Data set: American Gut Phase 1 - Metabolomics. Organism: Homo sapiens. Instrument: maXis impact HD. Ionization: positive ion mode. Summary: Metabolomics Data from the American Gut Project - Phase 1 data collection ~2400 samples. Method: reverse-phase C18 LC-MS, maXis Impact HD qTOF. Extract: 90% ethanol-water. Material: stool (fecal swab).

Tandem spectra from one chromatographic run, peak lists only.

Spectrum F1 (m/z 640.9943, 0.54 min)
over 50% at m/z 269.9971 358.9432 579.9603.
20 to 50% at m/z 158.0119 196.0625 246.9250 304.9068 359.7945 371.1313 372.0274 390.9247 490.4051 491.3058 520.8903 538.3779 544.8926 554.2015 561.9970 570.7275 602.0094 622.0369 637.6342 638.5313.

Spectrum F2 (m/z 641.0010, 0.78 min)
over 50% at m/z 602.0161 640.9926.
20 to 50% at m/z 226.9149 246.9178 336.9512 514.1368 531.7384 539.9998 562.9549 603.0249 638.1381.
5 to 20% at m/z 189.9305 243.9473 289.9369 357.2281 378.8755 423.6858 490.6841 568.1036 582.0112.

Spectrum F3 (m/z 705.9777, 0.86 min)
over 50% at m/z 644.0137.
20 to 50% at m/z 705.9720.
5 to 20% at m/z 83.0213 84.9110 139.0812 244.9212 254.9186 329.9671 352.0217 372.8932 375.0400 458.9100 486.6812 486.8465 518.0001 577.8512 578.7410 586.6437 595.5613 602.0240 614.7845 644.4075 645.0122 646.0126 671.0197.
up to 5% at m/z 84.0790 226.0579 312.9487 391.9933 475.9344 486.9874 619.9703 639.0618 648.2189 685.9712 697.9944.

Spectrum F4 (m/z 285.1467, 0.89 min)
over 50% at m/z 285.1472.
5 to 20% at m/z 121.0497 123.0724 175.1023 181.8800 195.0544 197.0966 210.9504 226.1382 241.0803 242.0750.
up to 5% at m/z 164.0733 270.1227.

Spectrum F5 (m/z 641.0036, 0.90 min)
over 50% at m/z 309.9928 602.0206.
20 to 50% at m/z 143.0457 228.9054 248.9856 293.8940 318.8152 326.9981 329.9527 331.0188 334.9232 342.2678 373.9734 383.4235 391.9908 418.9691 473.8876 509.0849 519.9977 529.7645 542.0166 549.3233 561.7015 562.0097 582.8943.

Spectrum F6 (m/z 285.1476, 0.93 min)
over 50% at m/z 197.0911 241.0818 270.1150.
20 to 50% at m/z 191.1199 198.1000 205.0640 209.0948 211.1041 220.8813 226.1367 249.1279 252.1089 259.1253 261.9494 268.1601.
5 to 20% at m/z 173.1073 239.1042.

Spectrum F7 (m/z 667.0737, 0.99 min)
over 50% at m/z 622.0262.
20 to 50% at m/z 623.0237.
5 to 20% at m/z 266.9314 274.9412 359.2559 375.2198 393.9691 413.9748 414.9700 438.9201 540.0089 580.9470 621.8773 622.2015 641.0029.
up to 5% at m/z 254.9158 327.9374 512.9402 541.0060 558.0222 582.0195 582.6875 624.0199.

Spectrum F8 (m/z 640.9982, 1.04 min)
over 50% at m/z 465.4321 640.9942.
20 to 50% at m/z 120.9786 245.9380 282.9216 356.8296 384.8103 447.0997 491.1604 499.9815 518.0080 526.8113 559.9411 591.7681 601.9603 603.0219 603.3240 622.0157.

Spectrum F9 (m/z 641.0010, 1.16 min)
over 50% at m/z 176.9842 239.0444 248.9881 254.9266 288.9341 474.8649 566.9730 602.0276 611.8937 641.0024.
20 to 50% at m/z 176.0296 246.0000 298.9025 374.9501 603.3319.

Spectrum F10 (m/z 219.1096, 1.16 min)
over 50% at m/z 177.0106 217.1085 219.1132.
20 to 50% at m/z 81.0779 118.0407 162.9921 190.9722 196.0184 213.9792.

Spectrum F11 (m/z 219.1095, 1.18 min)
over 50% at m/z 219.1103.
20 to 50% at m/z 84.9622 100.9912 125.9863 136.9340 176.9360 194.9438 196.9189 205.1916 214.9245.

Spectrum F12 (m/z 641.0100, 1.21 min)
over 50% at m/z 602.0219 641.0038.
20 to 50% at m/z 562.0043.
5 to 20% at m/z 124.9549 260.9226 283.9641 325.9975 364.8702 395.1061 408.7799 414.9508 449.1057 458.9226 462.7675 469.0378 477.9842 491.9658 500.0018 512.8121 545.9636 562.8846 568.7561 576.8862 583.0264 591.9877 596.2324 603.0079 614.7331 616.9759 617.9688 618.7542.

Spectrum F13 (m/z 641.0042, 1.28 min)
over 50% at m/z 582.0195 640.9969.
20 to 50% at m/z 111.0823 168.9500 186.9995 383.8303 403.2202 425.8896 433.0784 488.5231 540.0151 601.9730 602.0266 622.0231 631.4670.
5 to 20% at m/z 206.9490 248.9812 313.0013 436.8827 455.9868 508.8335 517.9869 521.0855 556.7581.

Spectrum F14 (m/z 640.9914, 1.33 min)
over 50% at m/z 640.9965.
20 to 50% at m/z 202.8383 215.0822 252.9323 285.9421 336.9361 389.1014 399.7771 423.1489 435.3650 435.9877 496.0688 518.8090 519.9401 540.0344 579.9733 598.5696 602.0132 605.0439 630.1699 638.0063.
5 to 20% at m/z 393.9708 400.0337 479.9930 499.0157 562.0101.

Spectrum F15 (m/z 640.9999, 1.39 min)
over 50% at m/z 602.0258.
20 to 50% at m/z 248.9040 380.8377 381.0634 401.9552 507.1661 525.1209 562.0076 565.4523.
5 to 20% at m/z 247.9335 372.9238 498.0049 541.0019 582.0189 617.9537.

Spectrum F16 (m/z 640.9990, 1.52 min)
over 50% at m/z 87.0463 290.0019 483.9961 487.7896 556.8114 581.3885 602.0341 640.9969.
20 to 50% at m/z 275.9766 285.9241 321.2209 322.9732 359.0448 378.7830 382.9904 422.8049 427.9747 477.9881 540.0045 560.7976 582.0167 601.2368 623.6858.

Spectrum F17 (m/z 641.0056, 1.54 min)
over 50% at m/z 247.9316 285.8521 338.2013 582.0212 602.0289 637.9683 641.0004.
20 to 50% at m/z 75.9517 187.9718 192.9623 227.9575 265.0548 266.9267 293.1798 307.9616 340.8341 454.4693 501.9900 518.0126 521.9660 527.2704 532.8705 541.8645 543.9023 547.9939 583.0321 599.9587 603.0268 604.0179.

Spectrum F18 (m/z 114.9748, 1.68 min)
over 50% at m/z 90.9477 108.9580.
20 to 50% at m/z 79.0555.

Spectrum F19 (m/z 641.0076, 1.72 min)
over 50% at m/z 165.0016 221.9353 253.9911 339.0476 348.9811 366.0848 389.1356 397.8767 413.9791 416.8728 452.2595 477.9509 523.0562 540.9890 549.0876 598.0195 602.0252 605.5933 617.7136.
20 to 50% at m/z 274.0073 352.9488 404.7975 419.7645 423.1528 455.9934 517.9964 531.0611 552.9194 575.9513 576.1898 603.0144 623.7073.

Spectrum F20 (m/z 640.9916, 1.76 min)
over 50% at m/z 254.9266 602.0217 602.0530 622.0316 637.9933.
20 to 50% at m/z 165.9368 247.9015 268.9182 272.3308 304.9029 331.9185 370.8945 433.0292 433.2078 467.1789 470.0261 538.0146 584.8434 603.0200 603.0570 617.9597.

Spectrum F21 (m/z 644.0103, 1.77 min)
over 50% at m/z 644.0071.
5 to 20% at m/z 602.0220 640.9996 641.4999.
up to 5% at m/z 173.0083 227.9226 246.9053 249.0526 290.9944 310.9879 329.8366 416.9812 438.9373 479.0387 490.9522 513.4865 520.9943 527.8463 545.4409 550.9711 565.8188 579.2057 579.9152 584.9281 594.5676 601.9791 617.9811 622.0247 640.9504 641.7323.

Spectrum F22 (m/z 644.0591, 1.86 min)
over 50% at m/z 641.0087.
20 to 50% at m/z 476.1422 602.0322.
5 to 20% at m/z 196.9800 223.0420 252.8121 274.9253 305.9963 332.9368 352.9387 395.8276 430.8196 444.8484 494.6736 498.0031 523.7114 538.0353 540.0016 540.9767 550.9773 562.0103 568.8521 569.7275 577.9516 596.7568 601.9942 603.0009 611.7914 641.4639 642.0118.

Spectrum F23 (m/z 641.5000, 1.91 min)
over 50% at m/z 393.9958 602.0176.
20 to 50% at m/z 167.0066 212.9786 274.9294 285.9468 309.9557 316.8632 331.9432 359.8121 373.9629 409.9589 443.0613 461.1463 461.8503 464.6848 472.8590 518.0085 538.0049 562.0193 568.1180 582.0117 626.1711 636.8015 637.9781 641.5081.

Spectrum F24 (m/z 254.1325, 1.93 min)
over 50% at m/z 103.0406 133.0869 239.1472.
20 to 50% at m/z 89.0623 207.1278.
5 to 20% at m/z 87.0461 104.9301 121.0915 133.0625 149.1283 195.1245 208.1226 209.9173 235.1135 236.9382 240.1512 240.9594 254.1290.

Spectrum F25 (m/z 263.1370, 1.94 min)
over 50% at m/z 261.1324.
20 to 50% at m/z 263.1368.
up to 5% at m/z 140.9826 157.0616 162.9096 167.2111 193.0019 193.0669 197.0186 203.0411 229.1852.

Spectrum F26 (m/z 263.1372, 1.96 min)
over 50% at m/z 261.1319.
20 to 50% at m/z 263.1357.
up to 5% at m/z 154.9424 187.0406 193.0655 258.8703 261.0078.

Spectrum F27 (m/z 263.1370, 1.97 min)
over 50% at m/z 261.1323.
20 to 50% at m/z 263.1360.
up to 5% at m/z 85.0503 86.1042 111.1171 137.9689 164.9799 190.9635 238.9366 239.1522 242.0352 247.0827 256.9943 260.9858 261.0124 261.0749.

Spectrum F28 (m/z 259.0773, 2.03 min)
over 50% at m/z 133.0850 146.0082 187.0559 195.0233 200.9181.
20 to 50% at m/z 170.0560.

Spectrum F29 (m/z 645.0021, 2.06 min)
over 50% at m/z 455.9963 602.0315 645.0077.
20 to 50% at m/z 119.0861 263.9513 275.0708 287.1704 383.3318 415.9726 439.1035 478.1533 527.0949 537.9634 539.0126 556.7770 569.0202 577.8986 591.0311.

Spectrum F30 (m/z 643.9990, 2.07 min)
over 50% at m/z 602.0170 641.0014.
20 to 50% at m/z 242.0179 249.9662 259.0231 280.9428 289.9884 311.0377 311.9616 312.9959 391.8827 395.9504 435.0869 465.7096 478.9439 499.7887 518.0189 522.9947 539.6172 542.0100 579.9442 594.8845 599.8987 604.0340 623.0135 641.3928.
5 to 20% at m/z 347.8892 360.9504 510.8817 552.9019.
